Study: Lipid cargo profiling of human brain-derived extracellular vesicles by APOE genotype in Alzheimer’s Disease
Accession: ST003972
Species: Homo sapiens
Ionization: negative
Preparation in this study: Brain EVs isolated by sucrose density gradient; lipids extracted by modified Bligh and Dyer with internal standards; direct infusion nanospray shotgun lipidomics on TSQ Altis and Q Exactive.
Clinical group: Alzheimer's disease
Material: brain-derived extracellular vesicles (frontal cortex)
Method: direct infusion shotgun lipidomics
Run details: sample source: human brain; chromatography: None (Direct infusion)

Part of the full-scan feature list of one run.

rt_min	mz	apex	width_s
2.00	788.583	1.2e5	6
2.00	868.952	1.2e5	70
2.00	890.687	1.1e5	10
2.00	833.649	1.0e5	13
2.00	655.564	9.9e4	19
2.00	879.672	9.7e4	14
2.00	830.555	9.5e4	31
2.01	768.569	4.2e5	35
2.01	763.553	2.8e5	34
2.01	880.611	1.5e5	15
2.01	711.627	1.2e5	34
2.01	870.554	1.2e5	17
2.01	632.493	1.1e5	51
2.01	836.945	1.1e5	9
2.01	837.624	9.4e4	20
2.01	661.548	9.1e4	17
2.01	699.480	1.4e5	18
2.01	909.643	1.2e5	28
2.01	853.580	1.1e5	19
2.01	835.569	1.1e5	13
2.03	916.620	1.4e5	51
2.03	789.356	9.2e4	4
2.04	798.534	1.3e5	34
2.04	822.534	1.2e5	19
2.04	742.498	1.1e5	30
2.04	785.518	1.0e5	7
2.05	864.570	7.1e5	69
2.05	846.551	6.6e5	108
2.05	858.523	4.9e5	193
2.05	849.662	3.1e5	27
2.05	786.567	2.8e5	63
2.05	889.583	2.3e5	8
2.05	922.659	2.3e5	27
2.05	911.566	2.0e5	38
2.05	763.526	1.8e5	10
2.05	562.315	1.4e5	40
2.05	876.589	1.3e5	19
2.05	698.587	1.3e5	27
2.05	851.528	1.2e5	41
2.05	752.560	1.2e5	9
2.05	614.529	1.1e5	5
2.05	794.568	1.1e5	15
2.05	881.502	9.8e4	8
2.05	874.675	9.6e4	26
2.05	672.589	9.2e4	6
2.06	809.553	2.0e5	58
2.06	973.786	1.3e5	10
2.06	660.555	1.0e5	38
2.06	657.505	9.1e4	9
2.06	715.493	9.0e4	4
2.08	773.554	1.2e5	12
2.08	730.549	1.1e5	23
2.08	660.524	1.0e5	8
2.08	842.935	9.5e4	7
2.08	594.342	9.4e4	13
2.09	821.536	2.3e5	28
2.09	627.532	1.3e5	16
2.09	764.538	1.2e5	3
2.09	845.611	1.1e5	9
2.09	765.526	9.5e4	6
2.09	832.609	9.4e4	3
2.09	869.555	9.1e4	5
2.09	622.373	9.0e4	7
2.10	842.593	4.7e5	162
2.10	965.562	1.0e5	10
2.10	788.583	1.0e5	4
2.10	828.541	1.0e5	7
2.11	784.515	2.2e5	24
2.11	846.623	1.3e5	19
2.11	943.805	1.3e5	74
2.11	805.544	1.1e5	38
2.12	914.541	9.0e4	6
2.16	641.351	1.3e5	67
2.17	796.517	9.3e4	10
2.18	668.379	9.7e4	10
2.22	723.981	1.1e5	13
2.22	630.552	9.0e4	4
2.22	686.605	1.1e5	12
2.22	737.511	1.1e5	7
2.22	614.529	1.0e5	3
2.22	699.480	1.0e5	8
2.22	752.534	1.0e5	21
2.22	876.589	9.9e4	9
2.22	872.567	9.8e4	9
2.22	764.538	9.3e4	7
2.22	642.946	9.1e4	2
2.23	814.525	1.5e5	6
2.23	851.529	1.1e5	20
2.23	700.486	1.0e5	9
2.23	756.556	9.1e4	19
2.26	711.982	1.7e5	18
2.28	752.561	1.3e5	19
2.29	737.997	1.6e5	30
2.29	788.583	1.1e5	8
2.29	634.337	1.1e5	51
2.29	736.406	1.1e5	25
2.29	830.555	9.6e4	35
2.29	904.949	9.6e4	9
2.33	919.676	1.4e5	32
2.33	801.567	1.1e5	26
2.33	942.929	1.1e5	14
2.33	720.861	9.5e4	19
2.33	837.624	9.5e4	3
2.33	660.524	9.3e4	12
2.33	682.575	9.1e4	5
2.34	822.539	1.3e5	26
2.34	794.951	1.0e5	12
2.34	830.630	9.5e4	10
2.34	827.564	9.0e4	3
2.35	850.557	1.4e5	166
2.35	788.583	1.1e5	5
2.35	582.284	1.0e5	35
2.35	805.544	9.8e4	21
2.37	910.940	1.1e5	31
2.37	843.520	1.0e5	36
2.37	780.518	1.0e5	19
2.37	622.373	9.8e4	29
2.37	872.641	9.2e4	9
2.38	842.935	9.8e4	17
2.40	940.831	9.4e4	2
2.41	968.945	1.2e5	74
2.41	778.539	9.9e4	29
2.43	699.480	9.7e4	13
2.44	931.639	1.5e5	24
2.45	792.556	2.4e5	32
2.45	752.560	1.2e5	8
2.45	805.504	1.2e5	60
2.45	819.538	9.6e4	15
2.45	745.523	8.9e4	8
2.45	821.518	8.9e4	18
2.46	796.562	2.3e5	5
2.46	804.541	1.8e5	36
2.46	736.406	9.2e4	9
2.47	743.488	1.5e5	19
2.47	837.625	1.3e5	12
2.47	811.569	1.0e5	14
2.48	723.480	1.5e5	29
2.48	822.529	1.1e5	24
2.48	906.661	1.0e5	14
2.52	808.528	9.1e4	22
2.53	592.363	1.0e5	38
2.54	791.541	1.3e5	6
2.54	886.655	9.8e4	43
2.55	774.542	3.8e5	46
2.55	794.602	2.4e5	15
2.55	876.652	1.9e5	8
2.55	728.524	1.7e5	26
2.55	821.632	1.5e5	17
2.55	878.633	1.5e5	4
2.55	900.527	1.2e5	32
2.55	614.529	1.2e5	33
2.55	698.587	1.1e5	11
2.55	668.379	9.7e4	3
2.55	657.488	9.0e4	5
2.56	745.523	1.3e5	7
2.56	658.573	1.3e5	19
2.56	910.940	9.0e4	3
2.56	765.526	1.3e5	39
2.56	602.530	1.1e5	5
2.56	823.566	1.1e5	24
2.56	874.675	1.0e5	19
2.56	627.532	9.5e4	43
2.56	890.687	9.0e4	21
2.58	752.560	1.3e5	6
2.58	835.647	1.0e5	23
2.58	669.580	9.8e4	4
2.58	740.524	9.4e4	11
2.59	830.630	1.4e5	13
2.59	876.590	1.3e5	5
2.59	833.649	1.1e5	21
2.60	737.511	1.2e5	22
2.61	796.517	1.0e5	30
2.61	657.505	9.4e4	4
2.65	866.660	1.2e5	31
2.65	752.502	1.2e5	79
2.65	742.498	1.0e5	31
2.65	825.933	1.0e5	3
2.66	842.628	2.2e5	6
2.66	880.611	1.4e5	17
2.66	845.568	1.4e5	74
2.66	850.667	1.3e5	5
2.66	698.604	1.2e5	5
2.66	764.538	1.1e5	14
2.66	781.537	1.1e5	6
2.67	668.576	2.1e5	11
2.67	798.566	1.7e5	12
2.67	769.572	1.1e5	14
2.67	762.508	9.6e4	10
2.69	791.541	1.0e5	6
2.70	576.955	1.2e5	7
2.70	669.580	9.2e4	2
2.70	723.982	1.3e5	36
2.70	711.981	1.2e5	10
2.70	912.570	1.0e5	23
2.70	655.564	9.5e4	10
2.70	781.574	9.2e4	14
2.71	609.951	1.4e5	42
2.71	799.551	9.7e4	7
2.72	796.563	1.3e5	8
2.80	723.480	9.7e4	10
